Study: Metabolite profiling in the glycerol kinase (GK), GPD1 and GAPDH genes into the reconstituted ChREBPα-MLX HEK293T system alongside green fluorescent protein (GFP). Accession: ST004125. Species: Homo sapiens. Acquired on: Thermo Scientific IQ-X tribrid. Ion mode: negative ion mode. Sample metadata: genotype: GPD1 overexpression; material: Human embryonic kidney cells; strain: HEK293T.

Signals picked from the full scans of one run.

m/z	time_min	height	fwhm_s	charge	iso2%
564.951	10.17	5.7e4	9	1	16
505.431	10.17	5.5e4	6	1	-
520.915	10.17	4.8e4	11	1	9
90.971	10.17	4.4e4	9	-	-
301.531	10.17	4.4e4	9	2	-
74.994	10.17	3.9e4	9	-	-
554.500	10.17	3.7e4	8	2	-
542.886	10.17	3.2e4	11	1	24
473.473	10.17	3.0e4	6	2	-
746.915	10.17	2.9e4	6	2	-
602.907	10.17	2.4e4	11	1	-
512.922	10.17	2.3e4	9	2	-
463.986	10.17	2.0e4	8	-	-
281.972	10.17	2.0e4	9	2	-
274.464	10.17	2.0e4	8	-	-
735.930	10.17	2.0e4	6	1	-
269.950	10.17	2.0e4	9	-	-
526.912	10.17	1.9e4	13	1	-
240.977	10.17	1.8e4	9	-	-
253.463	10.17	1.5e4	9	-	-
323.028	10.17	1.4e4	17	-	-
523.909	10.19	1.4e4	8	2	-
175.025	10.22	3.6e4	9	-	-
262.057	10.22	1.5e4	9	-	-
205.035	10.24	1.5e5	8	1	-
372.971	10.27	2.5e4	13	-	-
124.007	10.30	3.8e4	9	-	-
303.458	10.32	3.8e4	9	2	-
607.924	10.32	2.4e4	9	1	-
585.955	10.32	1.9e4	9	-	-
194.906	10.35	2.6e4	11	-	-
134.895	10.38	4.7e4	9	-	-
73.029	10.38	3.8e4	8	-	-
99.009	10.38	2.3e4	14	-	-
89.022	10.38	2.2e4	9	-	-
136.892	10.38	1.4e4	11	-	-
161.009	10.40	9.5e4	8	-	-
191.024	10.43	1.0e5	16	-	-
129.019	10.43	9.4e4	14	-	-
154.998	10.45	8.2e4	9	1	-
304.078	10.45	7.0e4	8	1	-
376.944	10.45	4.0e4	14	1	-
286.068	10.45	2.7e4	8	-	-
716.940	10.45	1.7e4	8	-	-
678.984	10.48	4.5e4	8	1	-
360.971	10.48	2.9e4	14	-	-
821.973	10.48	2.0e4	8	-	-
169.492	10.48	1.9e4	8	2	-
503.946	10.51	2.3e5	9	1	14
272.973	10.51	9.7e4	9	2	-
252.469	10.51	5.9e4	8	-	-
402.011	10.51	5.2e4	9	1	-
281.480	10.51	3.2e4	9	2	-
492.962	10.51	3.1e4	6	1	-
421.468	10.51	3.1e4	8	2	-
521.957	10.51	2.7e4	9	1	17
264.975	10.51	2.5e4	9	2	-
546.952	10.51	2.4e4	9	1	-
519.933	10.51	2.4e4	9	1	-
259.022	10.51	2.1e4	11	-	-
110.036	10.51	1.8e4	11	-	-
563.967	10.51	1.7e4	9	-	-
843.943	10.51	1.6e4	8	-	-
273.972	10.51	1.5e4	8	-	-
126.056	10.53	8.0e4	11	1	-
264.952	10.53	2.8e4	9	-	-
230.013	10.53	2.0e4	9	-	-
160.044	10.53	1.7e4	9	-	-
82.066	10.56	3.0e4	11	-	-
170.046	10.56	2.0e4	13	-	-
113.024	10.61	4.3e4	65	1	-
183.996	10.64	3.5e4	10	-	-
89.021	10.64	2.6e4	14	-	-
210.540	10.64	2.5e4	8	-	-
368.999	10.67	1.9e5	8	1	2
147.030	10.67	8.9e4	19	1	-
230.530	10.67	1.5e4	8	-	-
96.977	10.69	2.9e4	22	-	-
129.019	10.72	1.6e5	9	-	-
237.007	10.77	2.1e5	8	1	5
133.014	10.77	9.5e4	11	1	-
115.004	10.77	5.0e4	13	-	-
616.982	10.77	4.2e4	8	1	-
120.996	10.77	2.3e4	8	-	-
601.007	10.77	2.0e4	8	-	-
289.010	10.77	1.9e4	10	-	-
176.843	10.77	1.8e4	21	-	-
134.895	10.82	7.0e4	16	-	-
124.007	10.82	3.0e4	11	-	-
136.892	10.82	2.5e4	16	-	-
272.883	10.82	2.4e4	11	-	-
195.906	10.82	2.3e4	13	-	-
131.994	10.82	2.0e4	10	-	-
194.906	10.85	1.6e5	13	-	-
127.040	10.85	6.8e4	16	1	-
404.131	10.85	2.3e4	8	-	-
171.030	10.88	1.3e5	13	1	-
390.115	10.88	2.0e4	8	-	-
132.030	10.90	5.7e4	8	-	-
175.036	10.90	5.0e4	8	-	-
272.992	10.90	2.7e4	10	-	-
482.038	10.90	2.2e4	8	-	-
388.944	10.93	7.6e4	11	1	-
74.994	10.93	3.3e4	10	-	-
89.021	10.93	2.9e4	13	-	-
442.017	10.96	7.9e4	10	1	-
532.968	10.96	7.1e4	6	2	-
272.472	10.96	5.1e4	8	-	-
559.938	10.96	4.7e4	11	1	10
581.909	10.96	3.7e4	11	1	21
191.024	10.96	2.9e4	13	-	-
603.974	10.96	2.3e4	10	1	-
544.454	10.96	2.2e4	8	-	-
463.986	10.96	2.1e4	8	1	-
551.946	10.96	1.8e4	8	2	-
641.929	10.96	1.8e4	11	1	-
586.958	10.96	1.5e4	10	-	-
565.934	10.96	1.5e4	13	1	-
96.960	10.98	1.7e4	30	-	-
376.100	10.98	1.6e4	9	-	-
80.965	11.01	7.1e4	33	-	-
246.062	11.01	2.6e4	9	-	-
549.051	11.01	2.0e4	8	-	-
123.902	11.04	2.0e4	315	-	-
362.084	11.04	1.5e4	8	-	-
121.041	11.06	1.2e5	218	-	-
112.040	11.06	4.8e4	128	1	-
201.136	11.06	4.2e4	13	1	11
125.024	11.06	2.3e4	259	-	-
97.029	11.06	1.9e4	254	-	-
124.007	11.09	6.4e4	8	-	-
115.040	11.09	3.0e4	282	-	-
208.934	11.17	6.6e4	29	-	-
195.906	11.17	4.3e4	22	1	-
114.902	11.17	4.0e4	368	-	-
96.977	11.17	2.9e4	29	-	-
176.843	11.17	2.5e4	16	-	-
178.843	11.17	1.6e4	16	-	-
117.929	11.17	1.4e4	29	-	-
116.928	11.19	1.2e5	29	-	-
272.883	11.19	4.7e4	22	-	-
210.931	11.19	2.6e4	29	-	-
192.911	11.19	1.5e4	21	-	-
90.028	11.22	1.5e5	232	-	-
232.924	11.22	1.8e4	29	-	-
286.912	11.22	1.6e4	27	-	-
102.020	11.25	7.7e4	74	-	-
126.031	11.27	4.9e4	116	1	-
94.983	11.30	2.5e4	27	-	-
143.035	11.30	2.2e4	271	-	-
209.009	11.30	2.0e4	8	-	-
74.025	11.35	2.0e5	254	1	-
112.937	11.35	1.6e5	8	-	-
98.025	11.35	1.5e5	260	-	-
80.965	11.35	7.8e4	213	-	-
95.980	11.35	5.2e4	54	-	-
129.019	11.35	1.5e4	6	-	-
172.958	11.38	1.1e5	29	-	-
126.905	11.38	4.7e4	257	-	-
82.030	11.38	4.1e4	256	-	-
132.868	11.38	2.5e4	16	-	-
93.034	11.38	2.4e4	92	-	-
124.007	11.41	4.2e4	10	-	-
134.865	11.41	1.8e4	14	-	-
220.887	11.43	1.7e4	32	-	-
94.993	11.46	8.0e4	32	-	-
91.030	11.46	3.4e4	256	-	-
154.947	11.46	2.8e4	27	-	-
76.970	11.49	2.1e5	62	-	-
131.082	11.49	1.9e5	8	1	-
96.977	11.49	3.0e4	20	-	-
170.997	11.49	2.4e4	35	-	-
473.038	11.51	6.7e4	8	1	-
236.015	11.51	3.6e4	8	-	-
204.035	11.51	2.9e4	8	-	-
129.019	11.57	2.1e4	13	-	-
342.044	11.59	6.3e4	11	1	-
701.067	11.59	1.9e4	11	1	-
216.051	11.62	2.4e5	9	1	-
641.131	11.62	1.6e5	8	1	6
128.527	11.62	1.6e5	8	-	-
110.025	11.62	1.6e5	11	1	-
679.087	11.62	1.5e5	9	1	11
146.046	11.62	1.3e5	11	1	-
284.041	11.62	9.2e4	9	1	-
172.061	11.62	8.2e4	9	1	-
663.112	11.62	7.5e4	9	1	-
137.533	11.62	5.4e4	8	-	-
80.015	11.62	3.8e4	9	-	-
196.061	11.62	3.8e4	9	-	-
75.513	11.62	3.6e4	9	-	-
150.522	11.62	3.1e4	8	-	-
80.017	11.62	3.0e4	11	-	-
75.514	11.62	2.8e4	11	-	-
86.025	11.62	2.5e4	254	-	-
107.522	11.62	2.5e4	8	-	-
84.009	11.62	2.1e4	256	-	-
258.062	11.62	2.0e4	9	-	-
210.992	11.62	1.9e4	8	-	-
380.029	11.62	1.9e4	11	-	-
